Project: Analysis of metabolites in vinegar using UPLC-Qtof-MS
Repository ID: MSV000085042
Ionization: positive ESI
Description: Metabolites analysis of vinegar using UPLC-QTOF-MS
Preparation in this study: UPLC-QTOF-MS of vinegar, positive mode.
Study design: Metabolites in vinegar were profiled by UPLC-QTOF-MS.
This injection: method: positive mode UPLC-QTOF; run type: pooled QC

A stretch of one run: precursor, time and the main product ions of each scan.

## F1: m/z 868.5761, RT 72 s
184.0724: 108, 835.5543: 48, 835.5888: 73, 841.5428: 121, 850.6006: 73
853.5523: 293, 853.5821: 135, 853.6519: 24, 868.5867: 999

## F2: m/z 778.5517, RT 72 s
184.0731: 151, 756.5619: 999, 778.5482: 184

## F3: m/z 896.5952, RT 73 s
184.0733: 139, 524.4850: 45, 823.5145: 34, 823.5511: 91, 823.5800: 120
823.6364: 125, 878.5539: 35, 878.5920: 100, 879.7892: 47, 896.6053: 999

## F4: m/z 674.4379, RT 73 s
184.0727: 173, 257.2686: 97, 257.2755: 43, 283.1234: 135, 300.2833: 58
301.2930: 744, 363.3276: 999, 363.3543: 77, 674.4318: 296

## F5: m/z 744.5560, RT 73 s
184.0728: 999, 603.5400: 287, 732.5991: 41, 742.3126: 31

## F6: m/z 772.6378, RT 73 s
184.0740: 999, 185.0749: 21, 603.5446: 71, 744.5873: 474, 744.6307: 81

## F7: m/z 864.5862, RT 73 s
184.0654: 673, 185.0796: 260, 262.0506: 371, 681.3979: 498, 807.5925: 434
845.5154: 333, 845.5476: 666, 845.5706: 832, 845.6085: 999

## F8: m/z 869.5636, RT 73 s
184.0739: 74, 823.5549: 87, 851.5846: 18, 864.5981: 287, 864.6397: 27
869.5703: 999

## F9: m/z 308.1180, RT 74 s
81.0417: 132, 122.0708: 999, 123.0772: 377, 139.1005: 115, 141.0704: 77
145.0750: 314, 159.0636: 432, 161.0995: 103, 164.0993: 84, 308.1182: 730

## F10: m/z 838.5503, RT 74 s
184.0738: 125, 758.5751: 999

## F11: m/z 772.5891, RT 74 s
184.0737: 328, 760.5898: 999, 772.5977: 873

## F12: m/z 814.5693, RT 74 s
184.0743: 276, 755.5113: 25, 772.5942: 999, 772.6780: 24, 796.5544: 31

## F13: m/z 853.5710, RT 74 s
184.0742: 113, 537.4959: 21, 753.5181: 25, 776.5061: 50, 823.5934: 90
835.5077: 26, 835.6028: 999, 853.5793: 736

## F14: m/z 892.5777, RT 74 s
184.0737: 142, 860.5237: 133, 860.5615: 143, 860.6024: 327, 860.6468: 164
875.5751: 21, 892.5883: 999

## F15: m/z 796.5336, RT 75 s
184.0737: 999, 185.0748: 34, 737.4550: 48, 756.5579: 938

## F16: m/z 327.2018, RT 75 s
80.9736: 32, 89.0606: 124, 98.9832: 999, 109.1023: 38, 123.1137: 40
133.0797: 55, 149.0277: 29, 164.0920: 61, 174.9852: 151, 189.1344: 66

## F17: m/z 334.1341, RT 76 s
85.1008: 74, 98.9847: 80, 122.0700: 999, 123.0784: 511, 126.0372: 90
137.0895: 94, 139.0964: 311, 150.0657: 127, 272.2582: 620, 304.1219: 84

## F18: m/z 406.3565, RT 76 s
122.0719: 64, 300.2881: 162, 300.2995: 124, 325.2589: 177, 335.2351: 212
344.3048: 107, 344.3240: 83, 353.2474: 209, 371.2555: 172, 406.3564: 999

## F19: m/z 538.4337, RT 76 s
281.0519: 189, 282.0517: 127, 283.0533: 247, 328.9679: 58, 388.3433: 73
406.3592: 57, 417.0386: 279, 505.0982: 119, 505.1201: 99, 538.4315: 999

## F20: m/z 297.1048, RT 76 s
73.0453: 201, 122.0744: 228, 145.0762: 89, 148.0238: 81, 164.0947: 113
165.0926: 132, 248.9893: 418, 265.0202: 936, 269.1079: 121, 281.0531: 999

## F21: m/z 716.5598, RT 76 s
171.1427: 125, 184.0722: 315, 282.2728: 23, 575.5070: 999, 716.5704: 639

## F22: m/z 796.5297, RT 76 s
184.0731: 471, 185.0744: 24, 737.4608: 27, 761.5926: 999

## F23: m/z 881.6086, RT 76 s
184.0696: 118, 633.4841: 16, 822.4804: 71, 822.5287: 133, 822.5750: 266
822.6242: 462, 822.6676: 169, 826.5811: 53, 863.5668: 36, 881.6155: 999

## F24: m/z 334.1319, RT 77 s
81.0464: 129, 122.0701: 999, 123.0785: 475, 139.0959: 116, 144.0469: 136
150.0667: 139, 168.0473: 115, 272.2562: 195, 306.1457: 155, 334.1344: 937

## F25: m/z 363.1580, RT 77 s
81.0445: 24, 122.0700: 87, 144.0484: 78, 204.1205: 81, 256.2700: 105
257.2658: 189, 265.1132: 57, 283.1164: 81, 301.2970: 999

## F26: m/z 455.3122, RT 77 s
109.1005: 42, 287.1934: 137, 301.2856: 420, 301.3015: 420, 363.3257: 999
363.3492: 538, 419.2960: 165, 437.3000: 421

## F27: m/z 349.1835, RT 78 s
95.0846: 44, 114.0941: 218, 144.0428: 27, 147.0811: 110, 349.1832: 999

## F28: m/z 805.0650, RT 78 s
184.0734: 999, 185.0767: 68, 621.4675: 143, 622.4849: 134, 745.4529: 118
745.5018: 118, 746.4758: 485, 746.5331: 59, 802.5387: 417, 802.6168: 203

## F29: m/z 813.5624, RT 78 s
184.0731: 999, 185.0743: 134, 186.0776: 101, 746.4816: 150, 754.4967: 115
756.5435: 84, 804.5391: 221, 804.5810: 75, 805.5510: 970, 805.5942: 123

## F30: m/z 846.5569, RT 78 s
184.0733: 50, 813.5449: 22, 813.6122: 999, 829.5452: 26, 846.5457: 222
